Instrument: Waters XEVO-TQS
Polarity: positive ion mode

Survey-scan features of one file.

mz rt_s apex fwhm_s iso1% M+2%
833.010 146 2.7e7 18 - -
535.821 147 2.9e7 35 - -
535.885 147 2.8e7 14 - -
536.077 150 2.8e7 54 - -
736.680 152 2.7e7 23 - -
832.754 153 3.1e7 64 - -
515.850 153 2.9e7 31 - -
833.842 153 2.6e7 10 - -
715.750 154 2.9e7 22 - -
734.376 154 2.8e7 8 - -
240.330 154 2.7e7 35 - -
535.949 154 2.6e7 51 - -
240.074 155 2.6e7 13 - -
609.433 157 2.8e7 10 - -
240.394 159 2.9e7 8 - -
715.878 159 2.7e7 22 - -
833.074 164 2.8e7 7 - -
536.141 164 2.6e7 11 - -
715.686 167 2.7e7 11 - -
714.406 168 2.9e7 48 - -
303.644 169 4.4e7 70 - -
612.313 169 2.8e7 8 - -
239.946 169 2.7e7 7 - -
833.970 170 2.6e7 11 - -
240.330 171 3.0e7 41 - -
535.885 171 2.8e7 40 - -
694.564 172 3.3e7 114 - -
715.686 175 2.6e7 14 - -
715.622 176 2.7e7 24 - -
715.750 176 2.6e7 7 - -
715.878 176 2.5e7 8 - -
760.299 177 2.5e7 14 - -
694.756 183 2.7e7 25 - -
832.690 183 2.7e7 22 - -
240.394 184 2.9e7 21 - -
832.242 184 2.8e7 30 - -
833.842 184 2.5e7 15 - -
240.010 185 3.0e7 41 - -
536.013 185 2.7e7 85 - -
736.937 190 2.6e7 10 - -
712.550 191 2.6e7 34 - -
408.693 192 2.5e7 9 - -
692.323 195 3.0e7 16 - -
833.138 196 2.5e7 8 - -
751.530 201 5.2e7 8 - -
752.042 202 8.2e7 9 - -
751.978 202 7.9e7 10 - -
751.914 202 7.5e7 10 - -
751.722 202 7.4e7 10 - -
752.106 202 7.1e7 10 - -
752.170 202 7.1e7 9 - -
752.234 202 6.5e7 9 - -
751.658 202 6.3e7 9 - -
751.594 202 6.0e7 8 - -
752.298 202 5.7e7 8 - -
752.362 202 4.9e7 6 - -
752.618 202 3.7e7 5 - -
752.810 202 3.4e7 5 - -
751.786 203 8.2e7 9 - -
751.850 203 7.9e7 10 - -
752.426 203 4.4e7 6 - -
752.490 203 4.1e7 5 - -
752.746 203 4.0e7 5 - -
751.466 203 3.8e7 5 - -
712.550 203 2.8e7 10 - -
409.461 209 3.5e7 113 - -
694.628 209 2.7e7 6 - -
686.435 215 3.2e7 130 - -
734.312 216 4.0e7 113 - -
686.371 216 3.5e7 163 - -
760.235 216 3.3e7 125 - -
536.269 217 4.4e7 30 - -
612.377 217 3.6e7 27 - -
240.266 217 3.6e7 105 - -
240.202 217 3.3e7 85 - -
362.666 217 3.2e7 96 - -
832.882 217 3.1e7 66 - -
536.525 217 2.9e7 10 - -
832.306 217 2.8e7 11 - -
535.949 218 5.2e7 39 - -
535.693 218 4.6e7 33 - -
612.313 218 4.5e7 82 - -
535.629 218 4.3e7 25 - -
757.483 218 3.8e7 153 - -
240.330 218 3.3e7 22 - -
535.821 219 5.4e7 41 - -
536.205 219 5.1e7 39 - -
609.433 219 4.6e7 40 - -
833.010 219 3.0e7 55 - -
536.077 220 5.4e7 43 - -
734.248 220 4.3e7 113 - -
334.692 220 4.2e7 127 - -
536.333 220 4.0e7 19 - -
535.565 220 3.9e7 16 - -
536.397 220 3.5e7 14 - -
536.013 222 5.3e7 49 - -
612.505 222 3.1e7 14 - -
535.885 223 5.5e7 43 - -
536.141 223 5.1e7 61 - -
535.757 223 4.8e7 43 - -
240.138 223 3.5e7 73 - -
759.339 223 3.4e7 153 - -
612.441 223 3.2e7 21 - -
487.685 224 3.3e7 31 - -
240.074 224 3.1e7 33 - -
714.790 227 1.3e8 58 - -
714.918 227 1.3e8 61 - -
715.046 227 1.3e8 55 - -
714.982 227 1.3e8 63 - -
202.238 227 7.4e7 5 - -
202.302 227 7.1e7 5 - -
202.046 227 6.9e7 5 - -
202.110 227 6.8e7 6 - -
202.366 227 6.1e7 5 - -
201.918 227 6.1e7 5 - -
715.238 228 1.3e8 49 - -
714.662 228 1.3e8 53 - -
714.598 228 1.3e8 51 - -
714.726 228 1.3e8 54 - -
714.854 228 1.3e8 57 - -
715.174 228 1.3e8 50 - -
715.110 228 1.3e8 51 - -
715.302 230 1.3e8 46 - -
714.534 230 1.3e8 48 - -
716.582 230 4.2e7 11 - -
715.366 231 1.3e8 43 - -
714.470 231 1.3e8 45 - -
715.494 231 1.3e8 41 - -
714.406 231 1.3e8 41 - -
715.558 231 1.3e8 41 - -
715.686 231 1.2e8 41 - -
715.750 231 1.2e8 41 - -
715.622 231 1.2e8 41 - -
715.942 231 1.2e8 41 - -
715.814 231 1.2e8 41 - -
715.878 231 1.2e8 40 - -
716.006 231 1.2e8 41 - -
716.070 231 1.2e8 18 - -
716.134 231 1.1e8 41 - -
716.198 231 9.5e7 41 - -
714.342 231 7.2e7 19 - -
716.326 231 7.2e7 41 - -
716.710 231 3.5e7 6 - -
715.430 232 1.3e8 42 - -
716.262 232 9.5e7 41 - -
716.390 232 6.2e7 39 - -
716.454 232 5.6e7 39 - -
716.518 232 4.6e7 34 - -
716.646 232 4.2e7 8 - -
716.774 232 3.5e7 7 - -
240.010 235 3.0e7 11 - -
303.644 238 3.5e7 16 - -
832.946 238 2.9e7 16 - -
832.690 239 2.7e7 11 - -
833.010 239 2.7e7 9 - -
832.498 242 3.0e7 9 - -
832.562 242 2.7e7 14 - -
686.435 244 2.9e7 10 - -
714.726 247 1.3e8 54 - -
714.790 247 1.3e8 58 - -
714.918 247 1.3e8 61 - -
714.854 247 1.3e8 57 - -
714.982 247 1.3e8 63 - -
715.046 247 1.3e8 55 - -
714.598 249 1.3e8 51 - -
715.110 249 1.3e8 51 - -
714.662 250 1.3e8 53 - -
715.174 250 1.3e8 50 - -
831.666 252 3.1e7 31 - -
715.238 254 1.3e8 49 - -
694.820 254 3.1e7 9 - -
694.628 256 3.4e7 18 - -
737.129 257 7.0e7 31 - -
736.745 257 6.6e7 31 - -
737.769 257 5.3e7 17 - -
737.833 257 5.0e7 22 - -
737.641 257 5.0e7 17 - -
737.961 257 4.9e7 19 - -
737.705 257 4.8e7 16 - -
738.217 257 4.8e7 16 - -
738.089 257 4.7e7 18 - -
737.385 257 4.6e7 23 - -
738.281 257 3.9e7 14 - -
694.756 257 3.4e7 10 - -
738.345 257 3.3e7 8 - -
694.692 257 3.1e7 5 - -
737.321 258 5.6e7 31 - -
709.285 258 4.0e7 65 - -
692.323 258 3.9e7 10 - -
712.550 258 3.7e7 10 - -
303.644 259 4.3e7 14 - -
736.809 260 6.9e7 33 - -
736.680 260 6.5e7 31 - -
737.257 260 6.1e7 34 - -
736.617 260 5.7e7 32 - -
737.577 260 5.1e7 17 - -
737.897 260 5.1e7 19 - -
737.449 260 4.8e7 21 - -
738.153 260 4.7e7 16 - -
736.488 260 4.1e7 18 - -
737.001 262 7.9e7 25 - -
737.193 262 7.1e7 30 - -
737.513 262 5.2e7 18 - -
738.025 262 5.2e7 18 - -
736.553 262 5.1e7 30 - -
832.946 263 3.1e7 32 - -
832.818 265 3.0e7 93 - -
832.754 266 3.0e7 51 - -
686.435 272 2.8e7 29 - -
240.266 273 3.0e7 19 - -
694.692 273 2.8e7 9 - -
734.312 276 3.1e7 47 - -
535.821 279 2.7e7 38 - -
536.205 279 2.7e7 7 - -
832.242 281 2.9e7 6 - -
694.628 288 2.9e7 21 - -
536.141 289 3.1e7 15 - -
712.550 289 2.7e7 8 - -
240.138 291 2.9e7 13 - -
240.074 291 2.9e7 11 - -
831.602 294 2.7e7 9 - -
535.885 296 2.9e7 30 - -
832.626 296 2.8e7 25 - -
833.074 296 2.6e7 8 - -
515.850 297 3.0e7 26 - -
536.141 298 2.9e7 45 - -
535.949 298 2.9e7 51 - -
716.006 303 3.0e7 9 - -
833.138 304 2.7e7 17 - -
459.775 305 2.7e7 23 - -
686.435 306 2.7e7 8 - -
408.693 307 2.8e7 10 - -
832.946 307 2.8e7 14 - -
833.074 307 2.5e7 8 - -
240.010 310 2.8e7 18 - -
609.433 310 2.7e7 8 - -
536.205 310 2.6e7 8 - -
240.202 315 3.3e7 59 - -
362.666 315 2.8e7 22 - -
240.330 315 2.8e7 16 - -
536.077 318 2.9e7 51 - -
760.299 318 2.7e7 23 - -
104.028 319 3.9e7 9 - -
103.772 319 3.4e7 6 - -
833.010 319 2.9e7 54 - -
686.435 319 2.7e7 7 - -
104.156 320 4.3e7 9 - -
104.284 320 4.3e7 7 - -
103.964 320 4.1e7 8 - -
104.220 320 3.9e7 8 - -
103.900 320 3.8e7 8 - -
832.754 320 2.8e7 64 - -
535.885 320 2.7e7 26 - -
535.757 320 2.7e7 17 - -
104.092 321 4.5e7 9 - -
103.836 321 3.6e7 7 - -
303.644 324 3.8e7 39 - -
609.433 326 2.9e7 5 - -
712.550 326 2.6e7 26 - -
831.602 329 2.8e7 54 - -
832.946 330 2.8e7 15 - -
459.775 330 2.7e7 5 - -
832.306 332 2.8e7 26 - -
736.617 334 2.8e7 7 - -
716.006 336 2.8e7 8 - -
715.942 336 2.8e7 31 - -
694.628 337 3.0e7 29 - -
240.266 338 3.0e7 82 - -
240.074 338 2.6e7 10 - -
694.692 339 2.8e7 16 - -
832.242 342 3.0e7 34 - -
535.821 343 2.9e7 17 - -
715.750 344 3.2e7 24 - -
515.850 344 2.9e7 22 - -
832.626 344 2.8e7 13 - -
362.666 345 3.2e7 66 - -
459.775 345 2.9e7 23 - -
612.377 346 2.6e7 9 - -
303.644 347 4.8e7 55 - -
408.693 347 2.8e7 5 - -
832.946 351 3.1e7 69 - -
832.498 352 2.7e7 9 - -
694.756 352 2.6e7 18 - -
734.312 353 3.7e7 56 - -
715.878 355 2.9e7 118 - -
715.942 355 2.9e7 16 - -
832.242 355 2.8e7 14 - -
832.690 359 2.9e7 67 - -
832.306 359 2.7e7 14 - -
536.013 362 3.1e7 87 - -
535.949 362 3.0e7 42 - -
715.814 363 2.9e7 40 - -
240.138 363 2.7e7 21 - -
408.693 364 2.8e7 11 - -
535.821 366 3.0e7 26 - -
240.010 366 2.8e7 15 - -
609.433 369 3.2e7 22 - -
692.323 369 3.1e7 109 - -
536.077 371 2.8e7 90 - -
737.257 372 2.6e7 11 - -
832.562 374 2.8e7 11 - -
760.299 374 2.6e7 8 - -
715.622 375 2.9e7 55 - -
240.138 376 2.8e7 19 - -
833.010 376 2.8e7 27 - -
409.461 377 3.4e7 33 - -
694.692 377 2.9e7 25 - -
240.074 377 2.6e7 37 - -
240.330 378 2.9e7 9 - -
832.626 380 2.6e7 45 - -
327.394 380 2.6e7 16 - -
715.942 382 2.9e7 11 - -
535.885 382 2.8e7 33 - -
694.756 382 2.7e7 17 - -
712.550 382 2.6e7 8 - -
240.394 383 2.7e7 11 - -
240.202 384 2.7e7 18 - -
832.242 387 3.1e7 117 - -
686.435 387 2.8e7 30 - -
536.205 387 2.8e7 13 - -
609.433 391 3.1e7 14 - -
833.010 392 3.0e7 37 - -
832.754 392 3.0e7 17 - -
240.330 393 2.5e7 5 - -
694.756 394 2.6e7 10 - -
535.757 399 2.9e7 19 - -
240.266 402 2.8e7 41 - -
686.499 402 2.6e7 10 - -
408.693 404 3.0e7 22 - -
737.193 404 2.9e7 57 - -
715.814 406 3.0e7 16 - -
715.942 407 2.8e7 19 - -
240.330 407 2.7e7 10 - -
716.070 408 2.8e7 14 - -
535.693 408 2.6e7 13 - -
240.138 409 3.0e7 21 - -
715.686 410 3.0e7 49 - -
536.205 410 2.5e7 18 - -
694.628 411 3.1e7 130 - -
715.622 411 3.1e7 46 - -
240.074 411 2.7e7 16 - -
715.814 418 2.9e7 22 - -
716.006 419 2.6e7 13 - -
694.692 422 2.5e7 10 - -
832.562 426 2.8e7 31 - -
736.617 426 2.5e7 9 - -
536.141 427 3.0e7 99 - -
362.666 428 3.0e7 95 - -
832.690 428 3.0e7 57 - -
832.434 430 2.9e7 13 - -
536.205 430 2.8e7 14 - -
833.074 430 2.7e7 10 - -
715.750 433 2.9e7 42 - -
692.323 434 3.5e7 61 - -
712.550 434 3.2e7 8 - -
694.692 434 2.9e7 21 - -
833.010 435 3.0e7 43 - -
459.775 438 2.9e7 10 - -
832.882 439 3.0e7 43 - -
240.330 440 3.1e7 61 - -
686.499 441 2.8e7 13 - -
535.757 441 2.8e7 18 - -
686.435 445 3.0e7 55 - -
694.756 445 2.7e7 15 - -
832.626 447 2.8e7 24 - -
833.138 447 2.7e7 22 - -
515.850 448 3.3e7 48 - -
536.077 448 2.9e7 42 - -
686.499 450 2.6e7 9 - -
240.074 452 3.0e7 15 - -
715.686 456 3.0e7 27 - -
832.690 456 2.8e7 11 - -
694.692 459 2.9e7 18 - -
240.202 460 2.9e7 89 - -
536.141 466 2.8e7 87 - -
734.312 468 3.8e7 117 - -
714.406 468 3.1e7 49 - -
716.006 468 2.8e7 7 - -
833.074 469 2.7e7 38 - -
536.013 472 2.8e7 51 - -
240.138 473 3.2e7 89 - -
694.820 473 2.7e7 14 - -
715.814 475 3.0e7 27 - -
408.693 475 2.9e7 23 - -
535.821 477 2.9e7 80 - -
760.299 481 3.1e7 13 - -
715.942 481 2.7e7 23 - -
240.266 482 2.9e7 16 - -
715.686 483 3.1e7 31 - -
831.602 483 3.0e7 123 - -
459.775 483 2.9e7 11 - -
715.622 484 3.0e7 13 - -
715.750 485 2.8e7 32 - -
715.878 485 2.8e7 18 - -
734.376 485 2.8e7 9 - -
832.434 485 2.6e7 15 - -
737.193 487 3.1e7 40 - -
736.617 487 3.0e7 8 - -
535.885 487 2.8e7 72 - -
515.850 488 2.8e7 38 - -
